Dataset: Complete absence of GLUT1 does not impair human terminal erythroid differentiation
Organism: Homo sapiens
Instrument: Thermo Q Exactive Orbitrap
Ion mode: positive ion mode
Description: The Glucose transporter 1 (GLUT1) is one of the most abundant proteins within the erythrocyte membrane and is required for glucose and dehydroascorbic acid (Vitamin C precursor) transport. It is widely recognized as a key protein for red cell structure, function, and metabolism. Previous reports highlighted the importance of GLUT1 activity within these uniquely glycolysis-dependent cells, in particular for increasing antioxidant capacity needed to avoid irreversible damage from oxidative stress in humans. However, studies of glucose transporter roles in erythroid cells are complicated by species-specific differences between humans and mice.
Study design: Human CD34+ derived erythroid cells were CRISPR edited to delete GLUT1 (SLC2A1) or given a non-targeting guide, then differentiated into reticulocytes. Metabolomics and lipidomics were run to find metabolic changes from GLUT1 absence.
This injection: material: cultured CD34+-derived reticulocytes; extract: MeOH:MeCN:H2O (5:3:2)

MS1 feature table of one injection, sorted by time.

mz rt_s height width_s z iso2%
702.5378 137 7.0e3 8 - -
317.1145 138 1.1e5 2 - -
324.2164 138 1.0e5 2 - -
205.0858 138 9.8e4 2 - -
561.1098 138 4.5e4 4 1 32
556.1542 138 3.3e4 2 - -
584.1856 138 3.2e4 3 1 32
528.4098 138 1.6e4 2 - -
684.2019 138 6.6e3 5 - -
521.1174 138 3.7e4 3 - -
399.3577 138 3.2e4 4 - -
484.3837 138 2.8e4 3 - -
319.2240 138 2.7e4 6 - -
184.9854 138 7.0e3 8 - -
401.2869 139 4.1e4 3 - -
396.3317 139 2.9e4 2 - -
440.3577 139 2.6e4 2 - -
424.3625 139 1.1e4 3 - -
836.6669 139 1.0e4 31 - -
342.2998 139 7.2e3 5 - -
258.2789 139 7.0e3 5 - -
313.2344 139 9.0e4 2 - -
357.2606 139 4.9e4 3 - -
291.2525 139 3.9e4 3 - -
695.4118 139 2.5e4 3 - -
352.3052 139 2.5e4 3 - -
336.3104 139 2.3e4 2 - -
219.1741 139 1.9e4 4 - -
380.3365 139 1.7e4 4 - -
321.3148 139 1.5e4 3 - -
164.1011 139 1.2e4 4 - -
115.0505 139 1.1e4 10 - -
277.2137 139 9.6e3 4 - -
126.0663 139 8.8e3 5 - -
289.2009 139 8.5e3 10 - -
711.5402 139 8.2e3 26 - -
559.5169 139 7.2e3 7 - -
227.1250 139 5.9e3 4 - -
85.0767 140 2.5e5 8 - -
328.3205 140 1.8e5 3 1 -
